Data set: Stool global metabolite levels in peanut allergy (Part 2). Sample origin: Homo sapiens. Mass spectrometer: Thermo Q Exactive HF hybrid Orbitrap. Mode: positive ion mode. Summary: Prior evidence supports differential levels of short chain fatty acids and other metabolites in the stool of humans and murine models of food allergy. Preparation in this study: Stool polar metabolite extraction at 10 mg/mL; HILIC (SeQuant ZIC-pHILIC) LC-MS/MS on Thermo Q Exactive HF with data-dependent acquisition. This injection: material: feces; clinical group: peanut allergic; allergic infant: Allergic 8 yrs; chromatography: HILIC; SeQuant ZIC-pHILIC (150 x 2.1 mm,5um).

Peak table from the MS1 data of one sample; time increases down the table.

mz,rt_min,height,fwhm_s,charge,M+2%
197.092,4.15,1.9e5,10,-,-
291.135,4.15,1.9e5,20,-,-
213.124,4.15,1.8e5,13,-,-
264.143,4.15,1.5e5,11,-,-
151.097,4.17,3.9e5,9,-,-
198.113,4.17,3.7e5,44,-,-
100.314,4.17,3.6e5,14,-,-
388.343,4.17,3.4e5,49,-,-
194.082,4.17,3.0e5,50,-,-
342.154,4.17,2.9e5,9,-,-
149.118,4.17,2.7e5,19,-,-
244.096,4.17,2.5e5,20,-,-
110.060,4.17,2.5e5,5,-,-
151.033,4.17,2.4e5,8,-,-
200.141,4.17,2.3e5,8,-,-
130.087,4.17,2.0e5,7,-,-
218.139,4.17,2.0e5,5,-,-
277.118,4.17,1.8e5,11,-,-
184.061,4.17,1.8e5,9,-,-
95.061,4.17,1.5e5,11,-,-
174.055,4.19,5.0e5,27,-,-
218.158,4.19,2.3e5,9,-,-
213.099,4.19,2.2e5,23,-,-
259.166,4.19,2.2e5,12,-,-
231.135,4.19,2.1e5,23,-,-
234.077,4.19,1.9e5,7,-,-
89.108,4.19,1.8e5,26,-,-
133.097,4.19,1.5e5,12,-,-
525.388,4.19,1.5e5,18,-,-
188.165,4.19,1.3e5,20,-,-
203.138,4.22,3.8e5,9,-,-
183.113,4.22,3.0e5,13,-,-
323.158,4.22,2.6e5,34,-,-
215.138,4.22,2.6e5,8,-,-
288.190,4.22,2.1e5,6,-,-
236.184,4.22,2.0e5,52,-,-
255.085,4.22,2.0e5,6,-,-
105.043,4.22,1.2e5,26,-,-
291.138,4.22,1.2e5,11,-,-
181.098,4.24,4.7e5,34,-,-
182.081,4.24,2.9e5,6,-,-
369.111,4.24,2.6e5,22,-,-
295.166,4.24,2.6e5,55,-,-
324.143,4.24,2.4e5,15,-,-
190.107,4.24,2.4e5,14,-,-
323.162,4.24,2.4e5,41,-,-
148.079,4.24,2.2e5,10,-,-
268.117,4.24,2.1e5,39,-,-
249.126,4.24,2.0e5,5,1,-
354.283,4.24,1.6e5,24,-,-
182.076,4.24,1.6e5,15,-,-
269.112,4.24,1.4e5,50,-,-
299.159,4.24,1.3e5,32,-,-
398.340,4.26,4.6e5,41,-,-
100.087,4.26,4.3e5,9,-,-
100.315,4.26,3.5e5,9,-,-
144.982,4.26,2.2e5,8,-,-
188.092,4.26,2.0e5,15,-,-
267.133,4.26,1.9e5,23,-,-
467.382,4.26,1.8e5,92,-,-
130.087,4.26,1.8e5,11,-,-
144.066,4.26,1.8e5,6,-,-
261.122,4.26,1.6e5,6,-,-
165.058,4.26,1.4e5,8,-,-
222.098,4.26,1.4e5,5,-,-
263.140,4.26,1.4e5,25,-,-
145.097,4.26,1.3e5,11,-,-
283.165,4.26,1.3e5,8,-,-
185.117,4.26,1.2e5,18,-,-
168.113,4.28,5.6e5,22,-,-
100.066,4.28,3.7e5,10,-,-
230.150,4.28,1.6e5,14,-,-
154.087,4.28,1.6e5,6,-,-
133.098,4.28,1.6e5,9,-,-
233.096,4.28,1.5e5,19,-,-
202.107,4.28,1.5e5,4,-,-
159.113,4.28,1.5e5,6,-,-
249.124,4.28,1.4e5,23,-,-
247.107,4.28,1.3e5,15,-,-
303.270,4.28,1.2e5,16,-,-
197.128,4.28,1.1e5,27,-,-
253.119,4.28,1.1e5,19,-,-
347.159,4.28,1.1e5,42,-,-
335.161,4.28,1.1e5,5,-,-
237.124,4.30,3.3e5,50,-,-
248.113,4.30,3.3e5,17,1,-
214.107,4.30,3.1e5,14,-,-
166.087,4.30,1.6e5,7,-,-
134.082,4.30,1.5e5,15,-,-
318.202,4.30,1.4e5,34,-,-
470.231,4.30,1.3e5,18,-,-
227.112,4.30,1.2e5,26,-,-
151.097,4.32,2.7e5,8,-,-
86.097,4.32,2.4e5,15,-,-
128.108,4.32,2.4e5,15,-,-
388.344,4.32,2.2e5,14,-,-
218.158,4.32,2.0e5,12,-,-
288.193,4.32,1.7e5,37,-,-
399.344,4.32,1.7e5,21,-,-
166.144,4.32,1.7e5,29,-,-
186.149,4.32,1.6e5,18,-,-
142.087,4.32,1.5e5,9,-,-
193.073,4.32,1.4e5,33,-,-
254.140,4.32,1.4e5,11,-,-
255.135,4.32,1.3e5,64,-,-
129.066,4.32,1.3e5,14,-,-
227.103,4.32,1.2e5,22,-,-
222.099,4.32,1.2e5,11,-,-
140.071,4.32,1.2e5,14,-,-
253.117,4.32,1.1e5,16,-,-
132.102,4.35,3.5e5,10,-,-
354.287,4.35,1.1e5,55,-,-
242.101,4.35,1.1e5,15,-,-
239.103,4.37,3.0e5,59,-,-
230.151,4.37,2.1e5,9,-,-
168.124,4.37,1.8e5,10,-,-
86.061,4.37,1.5e5,17,-,-
203.092,4.37,1.2e5,22,-,-
231.134,4.39,1.5e5,50,-,-
125.071,4.39,1.3e5,23,-,-
230.138,4.39,1.2e5,39,-,-
229.155,4.41,5.4e5,27,-,-
100.059,4.41,4.6e5,5,-,-
116.053,4.41,4.0e5,12,-,-
334.166,4.41,3.0e5,53,-,-
206.085,4.41,2.7e5,20,-,-
201.124,4.41,1.5e5,20,-,-
193.122,4.41,1.2e5,17,-,-
180.160,4.41,1.2e5,27,-,-
399.348,4.41,1.1e5,20,-,-
186.076,4.41,1.1e5,13,-,-
100.094,4.43,4.8e5,8,-,-
334.163,4.43,3.4e5,55,-,-
191.085,4.43,2.8e5,16,-,-
169.098,4.43,2.7e5,36,-,-
152.129,4.43,2.1e5,31,-,-
141.038,4.43,1.9e5,10,-,-
150.059,4.43,1.3e5,19,-,-
269.114,4.43,1.3e5,7,-,-
106.033,4.43,1.1e5,7,-,-
118.087,4.45,8.2e5,38,-,-
248.115,4.45,4.3e5,36,-,-
182.082,4.45,3.4e5,20,-,-
213.124,4.45,3.1e5,16,-,-
116.107,4.45,2.9e5,24,-,-
246.133,4.45,2.0e5,33,-,-
199.108,4.45,1.1e5,17,-,-
238.107,4.47,3.0e5,25,-,-
186.149,4.47,1.3e5,20,-,-
121.040,4.47,1.1e5,13,-,-
132.085,4.50,1.8e5,9,-,-
159.113,4.52,7.0e5,23,-,-
172.109,4.52,1.3e5,15,-,-
224.128,4.52,1.3e5,28,-,-
229.155,4.54,5.1e5,8,-,-
201.077,4.54,1.3e5,7,-,-
152.071,4.54,1.2e5,20,-,-
248.115,4.56,5.7e5,16,-,-
237.122,4.56,2.7e5,57,-,-
144.066,4.56,2.4e5,29,-,-
204.070,4.56,1.6e5,22,-,-
203.092,4.56,1.5e5,16,-,-
72.045,4.56,1.4e5,18,-,-
306.120,4.56,1.1e5,24,-,-
154.087,4.58,2.0e5,53,-,-
116.071,4.60,2.0e5,37,-,-
125.072,4.60,1.3e5,21,-,-
227.138,4.60,1.1e5,39,-,-
213.099,4.66,2.3e5,21,-,-
201.124,4.66,1.7e5,16,-,-
270.134,4.66,1.7e5,85,-,-
226.118,4.66,1.5e5,11,-,-
121.040,4.66,1.1e5,15,-,-
167.082,4.68,4.1e5,68,-,-
188.093,4.68,1.7e5,8,-,-
198.077,4.68,1.1e5,18,-,-
210.113,4.70,6.1e5,51,-,-
228.124,4.70,4.7e5,20,-,-
123.056,4.70,4.1e5,10,-,-
191.046,4.70,3.8e5,29,-,-
180.102,4.70,3.3e5,41,-,-
204.124,4.70,3.1e5,27,-,-
158.082,4.70,1.6e5,14,-,-
204.069,4.70,1.6e5,37,-,-
206.085,4.73,1.6e5,17,-,-
128.108,4.73,1.4e5,27,-,-
211.133,4.73,1.4e5,22,-,-
204.088,4.73,1.3e5,8,-,-
155.082,4.75,2.9e5,22,-,-
171.066,4.75,1.3e5,24,-,-
211.108,4.77,7.3e5,84,-,-
238.108,4.77,6.1e5,44,-,-
233.150,4.77,3.4e5,7,-,-
224.129,4.77,2.0e5,41,-,-
193.123,4.77,1.3e5,23,-,-
226.126,4.77,1.2e5,27,-,-
200.056,4.77,1.1e5,24,-,-
239.102,4.79,2.1e5,39,-,-
238.108,4.81,4.1e5,16,1,-
175.116,4.81,3.2e5,33,-,-
114.056,4.81,2.8e5,27,-,-
201.124,4.81,1.9e5,18,-,-
190.087,4.81,1.6e5,23,-,-
125.071,4.81,1.2e5,17,-,-
176.092,4.83,7.5e5,22,-,-
140.071,4.83,4.4e5,22,-,-
218.103,4.83,2.5e5,28,-,-
246.134,4.83,2.2e5,45,-,-
97.040,4.83,1.8e5,12,-,-
281.151,4.83,1.5e5,36,-,-
278.159,4.83,1.3e5,47,-,-
123.056,4.83,1.3e5,5,-,-
150.059,4.83,1.3e5,28,-,-
180.160,4.83,1.3e5,17,-,-
168.124,4.85,5.2e5,21,-,-
142.087,4.85,3.8e5,40,-,-
227.102,4.85,2.4e5,16,-,-
120.066,4.85,1.7e5,17,-,-
97.040,4.85,1.3e5,20,-,-
155.082,4.92,1.4e5,12,-,-
282.135,4.94,2.6e5,58,-,-
228.123,4.94,2.3e5,15,-,-
281.149,4.94,2.1e5,26,1,-
224.129,4.94,1.9e5,22,-,-
237.124,4.94,1.6e5,12,-,-
167.093,4.94,1.2e5,22,-,-
222.075,4.94,1.1e5,58,-,-
214.108,4.97,5.9e5,60,-,-
168.077,4.97,2.8e5,14,-,-
230.139,4.97,2.0e5,18,-,-
273.096,4.97,1.8e5,25,-,-
128.108,4.97,1.7e5,9,-,-
166.087,4.97,1.5e5,44,-,-
224.092,4.97,1.2e5,35,-,-
258.146,4.99,4.5e5,30,-,-
218.049,4.99,2.9e5,13,-,-
246.134,4.99,2.2e5,22,-,-
204.087,4.99,2.0e5,34,-,-
222.116,4.99,1.3e5,14,-,-
162.113,5.01,3.2e5,22,-,-
278.161,5.01,1.2e5,26,-,-
258.144,5.03,4.1e5,30,-,-
254.101,5.03,2.3e5,76,-,-
165.078,5.03,1.2e5,13,-,-
222.077,5.05,1.3e5,11,-,-
234.077,5.05,1.1e5,34,-,-
204.143,5.07,5.2e5,40,-,-
273.098,5.07,1.7e5,26,-,-
222.117,5.07,1.1e5,9,-,-
126.055,5.09,3.2e5,17,-,-
281.149,5.09,1.8e5,62,-,-
223.109,5.09,1.3e5,37,-,-
319.136,5.13,1.1e5,30,-,-
226.108,5.16,2.8e5,11,-,-
186.070,5.16,1.6e5,21,-,-
190.050,5.18,5.4e5,26,-,-
254.103,5.18,2.7e5,74,-,-
186.071,5.18,1.4e5,14,-,-
212.128,5.18,1.4e5,29,-,-
285.143,5.18,1.3e5,91,-,-
206.103,5.18,1.2e5,13,-,-
249.125,5.18,1.2e5,60,-,-
165.078,5.18,1.1e5,9,-,-
142.098,5.20,5.0e5,19,-,-
125.071,5.20,3.0e5,15,-,-
282.133,5.20,2.9e5,48,1,-
188.038,5.20,2.3e5,27,-,-
155.071,5.20,1.7e5,17,-,-
240.143,5.20,1.5e5,38,-,-
235.118,5.20,1.4e5,5,-,-
304.185,5.20,1.3e5,36,-,-
470.263,5.20,1.3e5,24,-,-
182.031,5.22,3.2e5,23,-,-
234.134,5.22,1.7e5,74,-,-
175.116,5.22,1.2e5,14,-,-
226.119,5.24,4.8e5,27,-,-
113.071,5.24,3.2e5,13,-,-
227.139,5.24,2.6e5,18,-,-
314.182,5.24,1.8e5,34,-,-
299.170,5.24,1.5e5,35,-,-
180.160,5.24,1.3e5,42,-,-
296.115,5.24,1.3e5,23,-,-
150.059,5.24,1.3e5,30,-,-
224.104,5.24,1.1e5,31,-,-
228.123,5.26,2.6e5,39,-,-
314.180,5.26,2.2e5,35,-,-
251.104,5.26,2.0e5,26,-,-
217.118,5.26,1.9e5,14,-,-
227.150,5.26,1.9e5,26,-,-
231.085,5.26,1.7e5,16,-,-
231.105,5.26,1.2e5,10,-,-
218.139,5.26,1.2e5,37,-,-
90.092,5.26,1.1e5,54,-,-
183.077,5.28,4.9e5,37,-,-
173.081,5.28,3.6e5,20,-,-
227.151,5.28,2.4e5,24,-,-
226.108,5.28,2.2e5,13,-,-
192.123,5.28,1.7e5,36,-,-
140.082,5.28,1.4e5,14,-,-
208.118,5.28,1.3e5,12,-,-
238.119,5.30,3.7e5,23,-,-
246.134,5.30,3.0e5,26,-,-
180.066,5.30,2.8e5,27,-,-
166.087,5.30,2.2e5,47,-,-
251.102,5.30,1.9e5,28,-,-
288.146,5.30,1.8e5,37,-,-
191.092,5.30,1.8e5,20,-,-
324.146,5.30,1.8e5,62,-,-
74.097,5.30,1.4e5,103,-,-
206.093,5.30,1.4e5,27,-,-
202.144,5.30,1.4e5,31,-,-
212.129,5.30,1.1e5,25,-,-
148.097,5.33,6.8e5,37,-,-
197.129,5.33,2.9e5,46,-,-
470.227,5.33,2.7e5,22,1,-
235.119,5.33,2.3e5,18,-,-
255.133,5.33,2.2e5,50,-,-
281.151,5.33,1.5e5,60,-,-
213.087,5.33,1.5e5,14,-,-
257.151,5.33,1.2e5,26,-,-
117.075,5.33,1.2e5,17,-,-
111.045,5.33,1.2e5,79,-,-
198.077,5.35,3.9e5,44,-,-
277.129,5.35,1.6e5,20,-,-
240.145,5.35,1.3e5,22,-,-
248.113,5.35,1.1e5,43,-,-
209.093,5.35,1.1e5,22,-,-
158.028,5.37,8.2e5,26,-,-
167.074,5.37,6.8e5,18,-,-
244.117,5.37,2.8e5,19,-,-
227.140,5.37,2.2e5,38,-,-
237.097,5.37,1.3e5,22,-,-
220.118,5.37,1.2e5,25,-,-
214.091,5.37,1.2e5,52,-,-
134.082,5.39,3.3e5,20,-,-
298.130,5.39,3.2e5,41,-,-
203.184,5.39,2.4e5,13,-,-
288.143,5.39,1.7e5,41,-,-
470.232,5.39,1.7e5,8,-,-
252.108,5.39,1.5e5,24,-,-
237.099,5.39,1.5e5,20,-,-
231.085,5.39,1.5e5,13,-,-
277.126,5.39,1.3e5,25,-,-
226.120,5.41,3.0e5,14,-,-
130.087,5.41,2.4e5,22,-,-
206.085,5.41,1.8e5,27,-,-
206.092,5.41,1.2e5,29,-,-
157.098,5.44,5.0e5,26,-,-
244.119,5.44,2.7e5,26,-,-
231.135,5.44,2.6e5,43,-,-
195.123,5.44,2.5e5,26,-,-
140.071,5.44,2.5e5,34,-,-
238.120,5.44,2.1e5,15,-,-
234.152,5.44,1.8e5,41,-,-
131.071,5.44,1.7e5,7,-,-
231.106,5.44,1.4e5,26,-,-
187.080,5.46,1.9e5,11,-,-
299.172,5.46,1.2e5,22,-,-
202.144,5.46,1.1e5,34,-,-
181.072,5.48,3.5e5,23,-,-
198.113,5.48,2.1e5,63,-,-
218.139,5.48,2.0e5,29,-,-
124.064,5.48,1.9e5,20,-,-
138.055,5.48,1.8e5,29,-,-
235.119,5.48,1.4e5,14,-,-
230.139,5.51,5.4e5,39,-,-
260.150,5.51,2.0e5,34,-,-
242.140,5.51,1.3e5,61,-,-
166.144,5.51,1.3e5,66,-,-
142.087,5.51,1.1e5,16,-,-
370.152,5.51,1.1e5,73,-,-
302.197,5.51,1.1e5,17,-,-
149.118,5.53,3.6e5,78,-,-
512.289,5.53,2.5e5,14,1,-
218.140,5.53,2.4e5,32,-,-
221.096,5.53,1.9e5,19,-,-
174.059,5.53,1.8e5,29,-,-
214.048,5.53,1.7e5,11,-,-
241.089,5.53,1.7e5,22,-,-
183.102,5.53,1.4e5,37,-,-
298.127,5.56,2.7e5,38,-,-
218.085,5.56,1.9e5,14,-,-
260.148,5.56,1.7e5,83,-,-
124.065,5.56,1.7e5,16,-,-
131.071,5.56,1.7e5,22,-,-
321.143,5.56,1.1e5,47,-,-
214.071,5.56,1.1e5,22,-,-
220.109,5.56,1.1e5,26,-,-
217.119,5.58,3.7e5,44,-,-
512.284,5.58,3.1e5,22,1,-
112.076,5.58,2.6e5,29,-,-
150.056,5.58,2.0e5,18,-,-
125.072,5.58,1.8e5,33,-,-
174.055,5.58,1.5e5,20,-,-
150.092,5.58,1.2e5,15,-,-
280.120,5.58,1.1e5,42,-,-
138.056,5.58,1.1e5,10,-,-
151.062,5.61,1.2e5,18,-,-
269.151,5.63,1.3e5,55,-,-
232.119,5.65,2.9e5,25,-,-
